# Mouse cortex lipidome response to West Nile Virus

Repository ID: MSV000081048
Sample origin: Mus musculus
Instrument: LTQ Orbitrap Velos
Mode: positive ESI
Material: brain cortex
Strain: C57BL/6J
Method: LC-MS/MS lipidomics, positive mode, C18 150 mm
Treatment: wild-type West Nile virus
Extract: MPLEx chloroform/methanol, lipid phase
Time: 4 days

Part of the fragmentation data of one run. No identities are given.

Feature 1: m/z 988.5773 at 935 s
mz=260.300 int=16
mz=280.128 int=37
mz=484.189 int=41
mz=491.379 int=16
mz=502.353 int=37
mz=517.478 int=24
mz=549.311 int=40
mz=561.355 int=43
mz=577.439 int=22
mz=589.222 int=29
mz=590.379 int=16
mz=633.521 int=20
mz=661.668 int=52
mz=663.601 int=19
mz=691.378 int=15
mz=716.634 int=14
mz=717.571 int=24
mz=744.289 int=43
mz=774.475 int=19
mz=814.647 int=24
mz=901.645 int=19
mz=903.623 int=81
mz=916.489 int=26
mz=926.745 int=100
mz=930.792 int=30
mz=945.561 int=26
mz=970.625 int=94
mz=971.252 int=18

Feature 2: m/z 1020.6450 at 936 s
mz=215.199 int=18
mz=271.092 int=21
mz=272.028 int=19
mz=362.293 int=28
mz=531.450 int=45
mz=532.468 int=73
mz=533.220 int=71
mz=534.339 int=100
mz=535.591 int=51
mz=591.453 int=27
mz=594.488 int=21
mz=608.316 int=27
mz=632.337 int=32
mz=691.496 int=30
mz=727.594 int=19
mz=755.441 int=25
mz=826.073 int=20
mz=897.574 int=32
mz=920.487 int=21
mz=931.320 int=22
mz=939.726 int=25
mz=957.684 int=25
mz=976.581 int=29
mz=983.681 int=19
mz=987.724 int=37
mz=990.322 int=25
mz=1002.617 int=83
mz=1003.491 int=26

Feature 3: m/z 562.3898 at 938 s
mz=184.181 int=4
mz=259.274 int=4
mz=266.098 int=4
mz=282.089 int=15
mz=283.108 int=5
mz=311.184 int=6
mz=323.188 int=6
mz=362.328 int=5
mz=375.843 int=6
mz=391.243 int=5
mz=404.951 int=7
mz=418.138 int=5
mz=421.169 int=9
mz=451.155 int=47
mz=452.145 int=100
mz=464.430 int=8
mz=480.246 int=5
mz=487.688 int=10
mz=488.306 int=15
mz=490.673 int=4
mz=501.341 int=23
mz=503.573 int=6
mz=504.418 int=12
mz=506.276 int=19
mz=526.269 int=8
mz=544.237 int=17
mz=545.111 int=21
mz=553.023 int=8

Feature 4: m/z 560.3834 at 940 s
mz=269.935 int=6
mz=280.277 int=11
mz=311.269 int=7
mz=329.314 int=26
mz=338.325 int=9
mz=364.266 int=10
mz=389.274 int=8
mz=400.367 int=7
mz=403.432 int=12
mz=406.107 int=6
mz=425.272 int=11
mz=427.367 int=8
mz=431.209 int=14
mz=435.273 int=7
mz=436.322 int=6
mz=477.082 int=6
mz=480.161 int=11
mz=487.405 int=14
mz=497.297 int=93
mz=502.330 int=100
mz=505.463 int=5
mz=515.576 int=26
mz=517.178 int=13
mz=525.423 int=14
mz=528.416 int=9
mz=542.512 int=12
mz=543.381 int=29
mz=544.256 int=23

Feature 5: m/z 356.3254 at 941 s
mz=256.208 int=9
mz=282.215 int=11
mz=294.194 int=5
mz=311.328 int=10
mz=320.338 int=100
mz=338.206 int=5
mz=339.362 int=10

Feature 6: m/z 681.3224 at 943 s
mz=116.968 int=25
mz=184.073 int=6
mz=194.115 int=12
mz=195.035 int=100

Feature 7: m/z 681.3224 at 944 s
mz=194.871 int=100
mz=210.080 int=5
mz=212.150 int=7
mz=259.247 int=7
mz=276.117 int=8
mz=277.207 int=6
mz=278.242 int=14
mz=282.175 int=15
mz=292.194 int=7
mz=294.123 int=35
mz=296.252 int=4
mz=320.255 int=9
mz=352.147 int=22
mz=354.438 int=5
mz=384.278 int=8
mz=386.334 int=7
mz=461.506 int=5
mz=470.427 int=5
mz=487.426 int=20
mz=505.392 int=9
mz=570.145 int=16
mz=581.416 int=17
mz=587.422 int=7
mz=605.433 int=29
mz=620.251 int=5
mz=623.424 int=31
mz=645.506 int=4
mz=663.457 int=17

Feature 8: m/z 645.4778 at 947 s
mz=194.104 int=3
mz=233.151 int=2
mz=246.145 int=4
mz=250.162 int=2
mz=260.185 int=2
mz=316.265 int=5
mz=317.212 int=3
mz=318.235 int=11
mz=332.193 int=4
mz=333.242 int=2
mz=334.251 int=12
mz=348.300 int=2
mz=350.220 int=13
mz=352.262 int=2
mz=374.346 int=2
mz=459.366 int=3
mz=460.320 int=2
mz=474.456 int=5
mz=489.392 int=15
mz=515.520 int=1
mz=545.436 int=33
mz=627.497 int=5
mz=628.585 int=9
mz=636.980 int=2
mz=645.482 int=100

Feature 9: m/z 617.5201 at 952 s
mz=269.761 int=23
mz=318.329 int=22
mz=363.193 int=13
mz=395.796 int=15
mz=445.433 int=24
mz=475.390 int=36
mz=483.434 int=21
mz=485.370 int=14
mz=491.358 int=23
mz=497.473 int=16
mz=519.555 int=39
mz=531.591 int=28
mz=532.350 int=58
mz=533.281 int=20
mz=539.274 int=35
mz=554.593 int=14
mz=555.463 int=15
mz=556.196 int=19
mz=557.338 int=14
mz=561.282 int=32
mz=562.291 int=16
mz=573.198 int=20
mz=574.411 int=29
mz=582.000 int=19
mz=589.746 int=18
mz=599.458 int=100
mz=600.425 int=46
mz=608.384 int=37

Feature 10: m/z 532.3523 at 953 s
mz=375.171 int=100
mz=431.233 int=81
mz=487.295 int=29
mz=532.354 int=6

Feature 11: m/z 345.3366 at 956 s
mz=94.962 int=27
mz=108.044 int=33
mz=128.953 int=53
mz=157.908 int=37
mz=199.065 int=39
mz=251.825 int=40
mz=259.213 int=31
mz=284.727 int=29
mz=316.258 int=30
mz=327.230 int=100
mz=328.262 int=69

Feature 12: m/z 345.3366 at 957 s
mz=155.146 int=6
mz=159.177 int=17
mz=198.195 int=5
mz=199.186 int=5
mz=217.139 int=25
mz=223.257 int=15
mz=232.989 int=35
mz=245.266 int=28
mz=249.102 int=27
mz=253.209 int=28
mz=256.184 int=13
mz=259.879 int=29
mz=262.259 int=12
mz=267.050 int=5
mz=271.269 int=6
mz=275.945 int=13
mz=283.248 int=8
mz=285.087 int=8
mz=287.304 int=20
mz=289.275 int=20
mz=298.079 int=11
mz=300.221 int=25
mz=301.356 int=12
mz=303.176 int=45
mz=314.824 int=42
mz=327.194 int=100

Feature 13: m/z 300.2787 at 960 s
mz=181.162 int=4
mz=247.215 int=10
mz=263.320 int=8
mz=265.154 int=49
mz=280.288 int=8
mz=282.226 int=100
mz=283.270 int=88

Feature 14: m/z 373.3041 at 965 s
mz=123.061 int=8
mz=141.067 int=11
mz=163.115 int=9
mz=174.108 int=11
mz=185.117 int=8
mz=187.105 int=21
mz=205.043 int=13
mz=217.228 int=18
mz=221.201 int=10
mz=227.203 int=19
mz=245.307 int=19
mz=247.195 int=9
mz=263.188 int=9
mz=271.107 int=16
mz=282.172 int=11
mz=289.036 int=10
mz=294.993 int=9
mz=303.331 int=13
mz=310.316 int=35
mz=315.153 int=17
mz=316.117 int=11
mz=317.194 int=18
mz=327.226 int=35
mz=328.330 int=57
mz=329.123 int=15
mz=355.265 int=100
mz=356.158 int=34
mz=357.052 int=61

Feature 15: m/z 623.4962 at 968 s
mz=278.241 int=6
mz=292.139 int=7
mz=294.265 int=21
mz=308.350 int=13
mz=313.325 int=13
mz=328.299 int=11
mz=344.255 int=9
mz=374.208 int=7
mz=402.372 int=12
mz=439.073 int=8
mz=465.339 int=8
mz=475.390 int=9
mz=482.315 int=7
mz=496.549 int=23
mz=505.333 int=32
mz=521.317 int=13
mz=523.516 int=9
mz=535.202 int=10
mz=538.123 int=6
mz=545.372 int=8
mz=563.459 int=8
mz=565.224 int=9
mz=567.272 int=31
mz=569.504 int=10
mz=587.553 int=35
mz=605.396 int=100
mz=606.422 int=17
mz=614.510 int=7

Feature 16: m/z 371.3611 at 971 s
mz=111.043 int=8
mz=129.022 int=9
mz=147.062 int=18
mz=148.109 int=8
mz=241.251 int=9
mz=242.181 int=13
mz=259.118 int=27
mz=260.136 int=56
mz=263.124 int=9
mz=280.277 int=20
mz=281.276 int=62
mz=283.206 int=9
mz=284.146 int=6
mz=299.287 int=20
mz=308.254 int=10
mz=309.251 int=23
mz=312.236 int=11
mz=314.106 int=6
mz=315.219 int=11
mz=316.153 int=7
mz=326.178 int=8
mz=327.216 int=85
mz=329.828 int=9
mz=336.280 int=9
mz=337.162 int=11
mz=354.290 int=100
mz=355.224 int=37
mz=356.063 int=58

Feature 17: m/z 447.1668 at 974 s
mz=215.178 int=9
mz=223.079 int=12
mz=241.055 int=7
mz=259.090 int=25
mz=271.255 int=13
mz=279.157 int=25
mz=289.171 int=14
mz=307.247 int=5
mz=335.120 int=64
mz=391.107 int=100
mz=391.882 int=10
mz=403.346 int=6
mz=415.220 int=7
mz=428.436 int=8
mz=429.379 int=18
mz=430.323 int=13

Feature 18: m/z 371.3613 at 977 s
mz=129.003 int=15
mz=146.991 int=14
mz=241.099 int=20
mz=259.130 int=67
mz=280.212 int=100
mz=295.277 int=5
mz=308.231 int=15
mz=326.269 int=17
mz=328.986 int=10
mz=353.301 int=11
mz=354.396 int=7
mz=355.057 int=36

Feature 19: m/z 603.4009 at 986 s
mz=163.096 int=7
mz=265.225 int=20
mz=331.141 int=8
mz=418.350 int=8
mz=462.758 int=10
mz=491.470 int=11
mz=503.426 int=12
mz=505.374 int=13
mz=516.315 int=8
mz=518.099 int=26
mz=520.701 int=14
mz=529.633 int=10
mz=542.331 int=10
mz=543.261 int=20
mz=544.489 int=27
mz=545.400 int=67
mz=550.641 int=13
mz=558.101 int=20
mz=559.463 int=20
mz=560.527 int=8
mz=567.501 int=10
mz=568.544 int=11
mz=582.415 int=9
mz=584.775 int=12
mz=585.531 int=100
mz=586.594 int=32
mz=592.823 int=9
mz=594.436 int=22

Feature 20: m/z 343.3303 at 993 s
mz=95.861 int=5
mz=111.890 int=5
mz=142.159 int=12
mz=143.162 int=11
mz=171.157 int=8
mz=172.169 int=6
mz=173.174 int=10
mz=212.163 int=11
mz=213.167 int=33
mz=214.169 int=35
mz=240.157 int=5
mz=311.315 int=5
mz=314.322 int=6
mz=315.327 int=100

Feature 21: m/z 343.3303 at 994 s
mz=209.170 int=6
mz=213.156 int=27
mz=214.166 int=22
mz=217.067 int=5
mz=243.140 int=12
mz=298.247 int=100
mz=299.151 int=6
mz=307.345 int=4
mz=315.291 int=74
mz=325.248 int=31

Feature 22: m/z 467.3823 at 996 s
mz=128.953 int=6
mz=170.117 int=5
mz=205.102 int=6
mz=261.165 int=100
mz=355.207 int=11
mz=393.258 int=9
mz=411.268 int=18
mz=427.209 int=9
mz=449.323 int=16

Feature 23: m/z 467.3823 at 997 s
mz=170.049 int=6
mz=188.145 int=8
mz=261.111 int=42
mz=280.279 int=7
mz=355.143 int=4
mz=377.371 int=4
mz=385.409 int=5
mz=395.340 int=7
mz=410.240 int=5
mz=411.308 int=100
mz=422.405 int=17
mz=427.225 int=5
mz=449.308 int=59
mz=450.294 int=9

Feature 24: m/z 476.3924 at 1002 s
mz=341.403 int=4
mz=413.311 int=100
mz=431.287 int=66
mz=458.422 int=5
mz=459.325 int=6

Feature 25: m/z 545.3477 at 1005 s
mz=135.072 int=14
mz=184.072 int=32
mz=187.042 int=12
mz=227.149 int=18
mz=250.041 int=32
mz=261.129 int=12
mz=267.073 int=13
mz=318.312 int=50
mz=374.211 int=16
mz=407.475 int=12
mz=415.256 int=37
mz=420.398 int=16
mz=445.414 int=11
mz=446.874 int=24
mz=468.902 int=25
mz=481.677 int=11
mz=482.327 int=32
mz=483.480 int=12
mz=485.223 int=55
mz=487.071 int=19
mz=500.372 int=44
mz=501.201 int=14
mz=509.105 int=33
mz=513.352 int=13
mz=517.627 int=15
mz=527.412 int=100
mz=528.311 int=49
mz=536.233 int=28

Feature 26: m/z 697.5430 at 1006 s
mz=276.171 int=14
mz=277.251 int=8
mz=282.135 int=18
mz=292.285 int=7
mz=294.256 int=27
mz=295.144 int=6
mz=308.172 int=8
mz=323.300 int=12
mz=344.226 int=5
mz=352.171 int=12
mz=353.276 int=5
mz=479.486 int=6
mz=497.519 int=5
mz=512.384 int=5
mz=539.418 int=5
mz=577.439 int=15
mz=597.494 int=7
mz=599.455 int=100
mz=600.268 int=5
mz=603.732 int=5
mz=612.342 int=5
mz=621.371 int=13
mz=639.532 int=99
mz=641.221 int=5
mz=652.270 int=6
mz=661.513 int=5
mz=679.389 int=20
mz=680.411 int=11

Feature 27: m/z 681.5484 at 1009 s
mz=172.178 int=14
mz=212.155 int=11
mz=257.219 int=9
mz=259.198 int=11
mz=276.127 int=30
mz=277.218 int=16
mz=278.246 int=20
mz=282.259 int=53
mz=292.238 int=12
mz=294.191 int=100
mz=296.243 int=11
mz=312.285 int=8
mz=328.133 int=9
mz=352.351 int=21
mz=353.377 int=17
mz=369.341 int=11
mz=487.441 int=12
mz=505.273 int=8
mz=519.439 int=41
mz=525.513 int=11
mz=540.310 int=9
mz=581.480 int=9
mz=587.434 int=16
mz=605.475 int=19
mz=621.380 int=9
mz=623.569 int=39
mz=663.415 int=14
mz=664.514 int=11

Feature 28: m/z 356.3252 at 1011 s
mz=148.964 int=38
mz=198.769 int=39
mz=206.072 int=59
mz=213.873 int=37
mz=229.245 int=37
mz=286.009 int=100
mz=287.004 int=67

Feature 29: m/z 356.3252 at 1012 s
mz=110.151 int=11
mz=122.122 int=6
mz=176.100 int=11
mz=182.023 int=16
mz=202.018 int=6
mz=203.035 int=10
mz=210.175 int=7
mz=214.052 int=12
mz=245.263 int=15
mz=256.313 int=16
mz=263.304 int=22
mz=266.877 int=12
mz=278.243 int=7
mz=280.280 int=22
mz=284.135 int=16
mz=288.118 int=6
mz=296.068 int=9
mz=296.918 int=30
mz=300.316 int=12
mz=311.242 int=23
mz=312.145 int=11
mz=313.017 int=13
mz=320.295 int=62
mz=324.337 int=14
mz=326.068 int=12
mz=328.315 int=9
mz=338.269 int=100
mz=340.191 int=11

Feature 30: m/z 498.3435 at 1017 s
mz=104.107 int=6
mz=184.073 int=100
mz=185.076 int=41
mz=186.077 int=30

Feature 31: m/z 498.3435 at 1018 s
mz=184.008 int=68
mz=185.027 int=33
mz=186.001 int=21
mz=480.357 int=100
mz=481.268 int=4

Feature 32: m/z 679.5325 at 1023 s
mz=180.099 int=5
mz=184.073 int=11
mz=194.114 int=100
mz=206.114 int=5
mz=220.130 int=37
mz=224.124 int=4
mz=261.221 int=4
mz=280.152 int=7
mz=282.130 int=9
mz=318.239 int=5
mz=320.255 int=8
mz=382.220 int=4

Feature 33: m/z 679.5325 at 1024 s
mz=184.049 int=13
mz=292.323 int=20
mz=294.321 int=27
mz=310.215 int=19
mz=326.247 int=15
mz=379.994 int=25
mz=382.179 int=18
mz=391.263 int=13
mz=410.388 int=28
mz=437.245 int=12
mz=462.275 int=13
mz=493.459 int=22
mz=497.424 int=13
mz=534.512 int=21
mz=538.432 int=29
mz=548.583 int=14
mz=576.192 int=14
mz=594.312 int=29
mz=603.568 int=30
mz=619.242 int=12
mz=621.545 int=100
mz=622.458 int=16
mz=623.273 int=41
mz=635.366 int=19
mz=649.278 int=22
mz=650.459 int=15
mz=661.398 int=23
mz=662.595 int=55

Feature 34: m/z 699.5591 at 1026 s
mz=172.142 int=13
mz=202.060 int=7
mz=210.148 int=5
mz=230.182 int=6
mz=256.228 int=8
mz=263.102 int=4
mz=280.210 int=7
mz=291.328 int=7
mz=292.177 int=19
mz=293.234 int=8
mz=294.329 int=4
mz=296.312 int=12
mz=310.188 int=9
mz=328.341 int=6
mz=354.302 int=7
mz=402.348 int=6
mz=518.383 int=6
mz=596.239 int=5
mz=601.525 int=9
mz=623.563 int=11
mz=640.348 int=5
mz=641.494 int=100
mz=642.191 int=4
mz=654.395 int=20
mz=681.508 int=18

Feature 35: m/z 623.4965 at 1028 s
mz=153.955 int=27
mz=155.191 int=32
mz=184.073 int=17
mz=211.979 int=34
mz=294.300 int=36
mz=325.370 int=43
mz=331.183 int=18
mz=339.283 int=17
mz=395.204 int=33
mz=402.378 int=17
mz=426.473 int=20
mz=432.415 int=23
mz=465.539 int=30
mz=491.483 int=19
mz=493.419 int=28
mz=515.046 int=23
mz=519.246 int=18
mz=520.126 int=19
mz=537.722 int=74
mz=563.316 int=16
mz=567.320 int=20
mz=577.577 int=47
mz=578.876 int=29
mz=585.849 int=47
mz=587.697 int=11
mz=588.652 int=21
mz=605.503 int=100
mz=607.600 int=29

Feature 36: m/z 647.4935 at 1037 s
mz=220.152 int=1
mz=318.207 int=3
mz=320.301 int=5
mz=350.192 int=6
mz=362.437 int=2
mz=419.269 int=1
mz=429.249 int=1
mz=437.001 int=2
mz=448.653 int=1
mz=474.461 int=1
mz=476.499 int=1
mz=505.474 int=1
mz=516.526 int=1
mz=533.601 int=1
mz=544.448 int=2
mz=547.685 int=3
mz=549.439 int=1
mz=561.417 int=2
mz=562.459 int=1
mz=571.514 int=1
mz=585.444 int=1
mz=587.261 int=1
mz=588.332 int=1
mz=589.457 int=2
mz=627.441 int=1
mz=629.529 int=12
mz=630.510 int=1
mz=647.503 int=100

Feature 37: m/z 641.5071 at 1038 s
mz=293.099 int=25
mz=303.858 int=19
mz=331.014 int=69
mz=340.073 int=49
mz=344.023 int=21
mz=368.955 int=17
mz=372.211 int=25
mz=404.283 int=35
mz=437.290 int=29
mz=440.820 int=19
mz=473.715 int=17
mz=481.365 int=24
mz=508.243 int=33
mz=517.243 int=31
mz=529.135 int=18
mz=538.265 int=84
mz=543.404 int=29
mz=544.426 int=26
mz=553.146 int=18
mz=556.176 int=100
mz=581.367 int=20
mz=585.176 int=21
mz=586.080 int=17
mz=595.409 int=38
mz=596.449 int=47
mz=597.246 int=24
mz=623.523 int=83
mz=624.395 int=55

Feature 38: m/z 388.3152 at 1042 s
mz=134.956 int=9
mz=152.099 int=12
mz=159.168 int=7
mz=161.195 int=5
mz=162.974 int=19
mz=196.216 int=9
mz=199.199 int=5
mz=203.113 int=10
mz=223.995 int=6
mz=251.280 int=8
mz=267.227 int=10
mz=271.210 int=8
mz=290.127 int=13
mz=314.240 int=8
mz=315.103 int=10
mz=325.341 int=29
mz=328.197 int=10
mz=331.129 int=16
mz=332.077 int=15
mz=343.242 int=100
mz=344.295 int=10
mz=360.256 int=8
mz=370.316 int=63
mz=371.236 int=46
mz=372.035 int=9

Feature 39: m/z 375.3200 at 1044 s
mz=107.142 int=7
mz=125.099 int=6
mz=135.053 int=15
mz=153.181 int=5
mz=155.110 int=8
mz=172.051 int=12
mz=188.053 int=23
mz=217.094 int=6
mz=248.013 int=4
mz=319.142 int=100
mz=320.023 int=4
mz=330.934 int=4
mz=357.290 int=19

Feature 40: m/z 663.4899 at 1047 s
mz=184.011 int=6
mz=194.102 int=8
mz=220.102 int=11
mz=236.174 int=9
mz=250.122 int=5
mz=266.148 int=19
mz=296.144 int=9
mz=318.231 int=9
mz=320.221 int=15
mz=334.330 int=12
mz=336.238 int=8
mz=350.238 int=7
mz=366.207 int=91
mz=367.243 int=9
mz=368.278 int=17
mz=420.508 int=6
mz=491.517 int=11
mz=492.445 int=7
mz=495.239 int=5
mz=509.403 int=8
mz=551.372 int=10
mz=587.600 int=5
mz=603.459 int=4
mz=605.647 int=13
mz=607.339 int=76
mz=645.481 int=18
mz=646.425 int=8
mz=663.493 int=100

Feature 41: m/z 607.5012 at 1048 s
mz=137.047 int=7
mz=149.126 int=5
mz=184.092 int=28
mz=195.024 int=8
mz=267.301 int=12
mz=294.288 int=12
mz=296.239 int=17
mz=310.198 int=9
mz=320.238 int=7
mz=380.175 int=6
mz=387.320 int=7
mz=392.706 int=8
mz=422.311 int=5
mz=458.653 int=13
mz=461.349 int=12
mz=463.563 int=7
mz=467.222 int=6
mz=477.399 int=5
mz=503.375 int=10
mz=509.197 int=5
mz=532.520 int=11
mz=538.232 int=7
mz=546.287 int=12
mz=549.310 int=18
mz=551.371 int=39
mz=571.614 int=20
mz=589.698 int=100
mz=598.437 int=14

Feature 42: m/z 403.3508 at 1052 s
mz=235.049 int=4
mz=249.056 int=8
mz=267.266 int=6
mz=269.146 int=7
mz=283.277 int=35
mz=284.259 int=100
mz=329.123 int=27
mz=340.369 int=11
mz=357.323 int=19
mz=358.244 int=22
mz=367.356 int=13
mz=368.314 int=5
mz=371.316 int=8
mz=385.273 int=42
mz=386.297 int=16
mz=393.694 int=13

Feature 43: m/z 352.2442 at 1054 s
mz=128.934 int=5
mz=142.987 int=8
mz=165.115 int=36
mz=183.105 int=27
mz=193.107 int=45
mz=194.158 int=60
mz=201.982 int=5
mz=210.169 int=64
mz=212.231 int=8
mz=224.214 int=7
mz=238.259 int=35
mz=270.110 int=30
mz=306.353 int=27
mz=317.176 int=47
mz=318.323 int=25
mz=334.321 int=53
mz=335.302 int=100
mz=350.228 int=11

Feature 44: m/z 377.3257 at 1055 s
mz=89.054 int=19
mz=107.039 int=32
mz=108.134 int=20
mz=133.107 int=28
mz=135.030 int=33
mz=136.153 int=33
mz=137.115 int=22
mz=154.071 int=26
mz=172.118 int=66
mz=173.181 int=26
mz=174.197 int=28
mz=175.169 int=22
mz=177.094 int=26
mz=188.097 int=49
mz=190.131 int=42
mz=195.123 int=100
mz=250.042 int=33
mz=262.218 int=18
mz=263.277 int=20
mz=265.158 int=20
mz=271.213 int=27
mz=307.268 int=33
mz=317.329 int=20
mz=321.088 int=31
mz=332.156 int=20
mz=345.209 int=91
mz=359.253 int=78
mz=360.270 int=45

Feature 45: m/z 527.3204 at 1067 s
mz=191.044 int=49
mz=386.142 int=6
mz=398.091 int=53
mz=454.092 int=56
mz=469.466 int=7
mz=509.467 int=23
mz=510.260 int=100

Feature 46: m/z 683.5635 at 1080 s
mz=172.038 int=28
mz=192.850 int=7
mz=198.108 int=34
mz=202.055 int=14
mz=210.052 int=20
mz=212.144 int=11
mz=228.050 int=21
mz=230.073 int=31
mz=245.253 int=9
mz=256.105 int=52
mz=263.208 int=12
mz=269.081 int=18
mz=276.151 int=15
mz=277.127 int=17
mz=280.159 int=81
mz=282.180 int=14
mz=286.198 int=9
mz=292.203 int=13
mz=294.170 int=100
mz=296.172 int=29
mz=354.245 int=43
mz=355.311 int=9
mz=386.302 int=32
mz=507.437 int=10
mz=589.601 int=8
mz=607.464 int=54
mz=625.421 int=98
mz=633.523 int=8

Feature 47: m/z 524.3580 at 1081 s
mz=104.107 int=4
mz=184.073 int=100
mz=185.076 int=35
mz=186.077 int=24

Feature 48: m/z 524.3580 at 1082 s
mz=183.975 int=59
mz=184.983 int=25
mz=185.996 int=19
mz=506.332 int=100

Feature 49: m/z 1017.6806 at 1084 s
mz=104.107 int=18
mz=184.073 int=100
mz=478.327 int=4
mz=496.338 int=20
mz=522.354 int=4

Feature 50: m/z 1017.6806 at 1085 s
mz=478.377 int=15
mz=496.340 int=95
mz=504.341 int=9
mz=510.341 int=9
mz=522.349 int=100
mz=536.421 int=5
mz=625.448 int=46
mz=679.411 int=7

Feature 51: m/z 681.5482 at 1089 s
mz=172.096 int=7
mz=184.051 int=14
mz=187.082 int=7
mz=259.298 int=7
mz=276.293 int=12
mz=277.216 int=7
mz=279.208 int=13
mz=282.304 int=7
mz=292.218 int=10
mz=294.295 int=32
mz=296.311 int=6
mz=310.257 int=7
mz=316.314 int=8
mz=352.346 int=8
mz=384.289 int=6
mz=386.203 int=5
mz=390.429 int=6
mz=519.347 int=27
mz=539.526 int=7
mz=540.417 int=24
mz=599.314 int=5
mz=605.457 int=48
mz=622.341 int=7
mz=623.565 int=100
mz=645.534 int=7
mz=649.529 int=6
mz=663.373 int=9
mz=664.662 int=6
